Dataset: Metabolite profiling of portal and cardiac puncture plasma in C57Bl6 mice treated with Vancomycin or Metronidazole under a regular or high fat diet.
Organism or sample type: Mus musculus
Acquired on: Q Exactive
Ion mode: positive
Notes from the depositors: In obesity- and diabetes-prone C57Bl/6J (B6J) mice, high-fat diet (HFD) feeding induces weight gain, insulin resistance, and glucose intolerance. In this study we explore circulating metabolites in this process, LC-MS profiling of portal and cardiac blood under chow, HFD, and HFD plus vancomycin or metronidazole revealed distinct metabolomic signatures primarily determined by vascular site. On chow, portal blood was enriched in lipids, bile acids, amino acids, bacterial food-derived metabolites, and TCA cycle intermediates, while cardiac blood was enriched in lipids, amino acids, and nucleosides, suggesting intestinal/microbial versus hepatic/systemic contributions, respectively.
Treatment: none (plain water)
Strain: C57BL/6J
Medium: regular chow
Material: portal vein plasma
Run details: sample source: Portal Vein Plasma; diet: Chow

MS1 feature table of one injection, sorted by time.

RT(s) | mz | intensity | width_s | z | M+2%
563 | 157.073 | 2.6e5 | 7 | - | -
563 | 111.055 | 1.8e5 | 6 | - | -
563 | 200.040 | 1.7e5 | 8 | - | -
564 | 115.086 | 6.5e5 | 1 | - | -
564 | 148.042 | 2.6e6 | 4 | 1 | 4
564 | 102.127 | 1.6e6 | 5 | - | -
564 | 110.071 | 7.8e5 | 3 | 1 | -
564 | 122.546 | 1.9e5 | 1 | - | -
564 | 70.065 | 1.6e5 | 1 | - | -
565 | 716.428 | 4.4e5 | 8 | 2 | -
565 | 119.089 | 1.9e5 | 8 | - | -
565 | 178.058 | 2.1e6 | 7 | - | -
566 | 194.032 | 1.8e5 | 4 | - | -
566 | 115.086 | 2.4e6 | 4 | 1 | -
566 | 70.065 | 3.8e5 | 2 | 1 | -
566 | 122.546 | 2.6e5 | 1 | - | -
566 | 483.966 | 2.5e5 | 6 | 3 | -
566 | 134.100 | 9.9e5 | 4 | - | -
566 | 212.102 | 3.9e5 | 4 | - | -
566 | 84.959 | 3.5e5 | 10 | - | -
566 | 155.078 | 9.3e5 | 4 | - | -
567 | 177.060 | 1.7e5 | 4 | - | -
567 | 483.631 | 3.2e5 | 8 | - | -
567 | 89.107 | 5.0e5 | 2 | - | -
568 | 163.143 | 2.7e5 | 4 | 1 | -
568 | 72.080 | 3.9e5 | 3 | - | -
568 | 140.067 | 1.7e5 | 9 | - | -
568 | 145.133 | 1.7e5 | 4 | 1 | -
569 | 89.107 | 4.9e5 | 2 | 1 | -
569 | 179.004 | 1.6e6 | 4 | 1 | -
569 | 125.986 | 1.8e6 | 10 | - | -
570 | 163.107 | 2.1e5 | 7 | - | -
570 | 102.127 | 1.4e6 | 3 | - | -
570 | 129.101 | 5.7e5 | 1 | - | -
570 | 131.089 | 1.1e6 | 1 | - | -
571 | 115.086 | 1.5e6 | 3 | - | -
571 | 221.148 | 5.2e5 | 3 | - | -
571 | 147.104 | 5.1e5 | 4 | - | -
571 | 203.149 | 7.3e5 | 4 | - | -
571 | 132.076 | 5.8e5 | 8 | - | -
571 | 128.070 | 1.8e5 | 37 | - | -
571 | 694.415 | 2.6e5 | 9 | 2 | -
572 | 738.944 | 2.1e5 | 6 | - | -
572 | 191.076 | 7.7e5 | 5 | 1 | -
572 | 231.064 | 4.9e5 | 5 | 1 | -
572 | 359.161 | 1.8e5 | 3 | - | -
572 | 132.090 | 1.7e5 | 4 | - | -
572 | 84.080 | 2.6e6 | 4 | 1 | -
572 | 101.107 | 2.2e5 | 4 | - | -
573 | 293.216 | 1.9e5 | 4 | - | -
573 | 131.089 | 2.6e6 | 4 | - | -
573 | 129.101 | 2.2e6 | 4 | 1 | -
573 | 118.086 | 1.7e6 | 1 | - | -
573 | 738.442 | 2.9e5 | 6 | 1 | -
573 | 177.122 | 2.3e5 | 4 | - | -
573 | 498.307 | 3.8e5 | 7 | 3 | -
573 | 185.068 | 3.5e5 | 6 | - | -
573 | 204.133 | 9.2e5 | 4 | - | -
574 | 226.115 | 4.6e5 | 4 | - | -
575 | 205.153 | 1.6e6 | 4 | 1 | -
575 | 170.091 | 1.0e6 | 6 | 1 | -
575 | 217.153 | 2.9e5 | 3 | - | -
575 | 309.163 | 2.1e5 | 7 | - | -
575 | 143.081 | 2.3e6 | 3 | 1 | -
575 | 118.086 | 1.6e6 | 7 | - | -
576 | 84.959 | 3.0e5 | 4 | - | -
576 | 126.102 | 1.0e6 | 1 | - | -
577 | 163.132 | 7.2e5 | 92 | - | -
577 | 203.138 | 1.2e6 | 4 | 1 | -
577 | 188.127 | 6.5e5 | 9 | - | -
577 | 225.120 | 3.4e5 | 3 | 1 | -
578 | 174.123 | 1.8e5 | 4 | - | -
579 | 122.071 | 2.2e5 | 1 | - | -
579 | 125.986 | 1.5e6 | 12 | - | -
579 | 109.075 | 2.8e5 | 4 | 1 | -
579 | 513.317 | 3.2e5 | 7 | - | -
580 | 213.120 | 2.2e5 | 4 | 1 | -
580 | 191.138 | 1.8e6 | 4 | 1 | -
581 | 144.101 | 1.3e6 | 4 | 1 | -
582 | 122.071 | 8.6e5 | 5 | 1 | -
582 | 512.982 | 4.5e5 | 10 | - | -
582 | 144.047 | 1.9e5 | 5 | - | -
582 | 116.070 | 2.8e5 | 31 | - | -
583 | 260.170 | 4.5e5 | 5 | 1 | -
584 | 138.102 | 1.9e5 | 4 | - | -
584 | 102.127 | 1.4e6 | 68 | - | -
586 | 167.012 | 1.6e6 | 2 | - | -
586 | 178.085 | 2.5e5 | 5 | - | -
587 | 498.307 | 2.0e5 | 9 | - | -
588 | 174.159 | 2.6e5 | 5 | 1 | -
589 | 207.068 | 2.6e6 | 4 | - | -
589 | 167.012 | 1.5e6 | 3 | - | -
589 | 118.086 | 7.1e5 | 6 | - | -
589 | 527.658 | 3.5e5 | 9 | 3 | -
589 | 111.039 | 2.7e5 | 1 | - | -
589 | 122.546 | 2.7e5 | 1 | - | -
589 | 242.173 | 2.1e5 | 1 | 3 | -
589 | 436.114 | 4.8e5 | 4 | - | -
590 | 435.110 | 2.8e6 | 4 | - | -
590 | 451.084 | 3.5e5 | 3 | 1 | 17
590 | 437.105 | 2.2e5 | 3 | 1 | -
590 | 148.042 | 7.5e5 | 4 | 1 | -
590 | 207.570 | 4.4e5 | 4 | - | -
590 | 229.086 | 2.1e5 | 4 | - | -
590 | 208.066 | 2.2e5 | 4 | 2 | -
591 | 204.146 | 2.1e5 | 5 | - | -
592 | 167.012 | 1.5e6 | 11 | - | -
592 | 171.148 | 6.5e5 | 21 | - | -
593 | 84.959 | 2.4e5 | 3 | - | -
595 | 118.086 | 5.5e5 | 3 | - | -
595 | 276.153 | 2.7e5 | 6 | 1 | -
595 | 542.668 | 2.0e5 | 9 | - | -
596 | 542.333 | 2.2e5 | 10 | - | -
596 | 513.317 | 1.8e5 | 10 | - | -
596 | 227.112 | 1.1e6 | 5 | 1 | -
596 | 84.959 | 2.2e5 | 2 | - | -
597 | 242.160 | 1.8e5 | 5 | 1 | -
597 | 241.153 | 6.4e5 | 10 | - | -
598 | 118.086 | 5.0e5 | 4 | - | -
598 | 84.959 | 2.3e5 | 2 | - | -
600 | 244.110 | 2.0e5 | 5 | 1 | -
600 | 75.100 | 3.8e5 | 1 | - | -
601 | 124.086 | 1.9e5 | 3 | - | -
602 | 118.086 | 4.1e5 | 6 | - | -
602 | 124.086 | 2.6e5 | 2 | - | -
602 | 527.658 | 1.7e5 | 13 | - | -
603 | 84.959 | 2.2e5 | 3 | - | -
604 | 192.073 | 3.8e5 | 7 | - | -
604 | 167.012 | 1.3e6 | 2 | - | -
606 | 125.985 | 1.1e6 | 2 | - | -
608 | 167.012 | 1.2e6 | 2 | - | -
608 | 296.043 | 1.7e5 | 104 | - | -
609 | 125.986 | 1.1e6 | 34 | - | -
611 | 357.210 | 2.7e5 | 6 | 1 | -
612 | 118.086 | 3.7e5 | 2 | - | -
614 | 231.169 | 2.5e5 | 5 | 1 | -
614 | 161.128 | 6.8e5 | 5 | 1 | -
614 | 355.152 | 2.0e5 | 7 | 1 | 9
614 | 118.086 | 3.5e5 | 1 | - | -
614 | 116.070 | 1.8e5 | 115 | - | -
615 | 167.012 | 1.1e6 | 1 | - | -
616 | 100.075 | 1.6e5 | 7 | - | -
616 | 171.148 | 5.8e5 | 11 | - | -
616 | 143.154 | 4.4e5 | 135 | - | -
617 | 177.122 | 3.4e5 | 6 | 1 | -
619 | 100.111 | 2.0e5 | 9 | - | -
619 | 188.115 | 1.9e5 | 5 | - | -
620 | 118.086 | 3.6e5 | 2 | - | -
620 | 113.107 | 1.7e5 | 3 | - | -
621 | 230.156 | 3.7e5 | 5 | - | -
622 | 100.075 | 1.7e5 | 22 | 1 | -
623 | 113.107 | 4.1e5 | 2 | - | -
623 | 171.148 | 5.4e5 | 10 | - | -
623 | 118.086 | 3.2e5 | 5 | - | -
624 | 113.107 | 4.1e5 | 3 | - | -
625 | 167.012 | 1.1e6 | 5 | - | -
625 | 75.100 | 4.1e5 | 1 | - | -
626 | 198.123 | 2.8e6 | 4 | 1 | 1
626 | 154.133 | 1.9e5 | 4 | 1 | -
626 | 220.104 | 2.9e5 | 4 | - | -
627 | 167.012 | 1.1e6 | 2 | - | -
627 | 118.086 | 3.1e5 | 2 | - | -
628 | 173.077 | 3.2e5 | 42 | - | -
629 | 167.012 | 9.7e5 | 2 | - | -
631 | 164.073 | 5.3e5 | 3 | 1 | 5
631 | 102.054 | 1.9e5 | 8 | - | -
635 | 135.101 | 2.4e5 | 75 | - | -
635 | 104.106 | 2.7e5 | 2 | - | -
635 | 118.086 | 2.8e5 | 2 | - | -
636 | 104.106 | 4.0e5 | 4 | - | -
637 | 171.148 | 5.5e5 | 10 | - | -
637 | 296.064 | 1.9e5 | 3 | 1 | 5
638 | 121.068 | 7.5e5 | 3 | - | -
638 | 118.086 | 3.0e5 | 3 | - | -
640 | 176.127 | 3.9e5 | 5 | 1 | -
641 | 260.195 | 1.9e5 | 4 | 1 | -
643 | 79.021 | 2.9e6 | 1 | - | -
643 | 125.986 | 9.0e5 | 2 | - | -
644 | 171.148 | 5.2e5 | 3 | - | -
645 | 79.021 | 2.9e6 | 2 | - | -
646 | 167.012 | 9.1e5 | 1 | - | -
646 | 118.086 | 2.6e5 | 1 | - | -
646 | 125.986 | 8.9e5 | 19 | - | -
646 | 163.132 | 6.6e5 | 3 | - | -
649 | 171.148 | 5.5e5 | 3 | - | -
649 | 118.086 | 2.5e5 | 6 | - | -
650 | 167.012 | 9.8e5 | 6 | - | -
651 | 79.021 | 2.9e6 | 1 | - | -
653 | 171.148 | 5.4e5 | 3 | - | -
654 | 102.127 | 1.2e6 | 79 | - | -
654 | 100.111 | 2.1e5 | 52 | - | -
654 | 100.075 | 1.9e5 | 70 | - | -
656 | 246.179 | 1.8e6 | 5 | 1 | -
657 | 123.594 | 4.1e5 | 4 | - | -
657 | 79.021 | 2.9e6 | 2 | - | -
659 | 75.099 | 3.8e5 | 1 | - | -
659 | 205.154 | 5.0e5 | 5 | 1 | -
660 | 171.148 | 5.4e5 | 7 | - | -
660 | 132.101 | 2.0e5 | 10 | - | -
661 | 139.122 | 2.3e5 | 76 | - | -
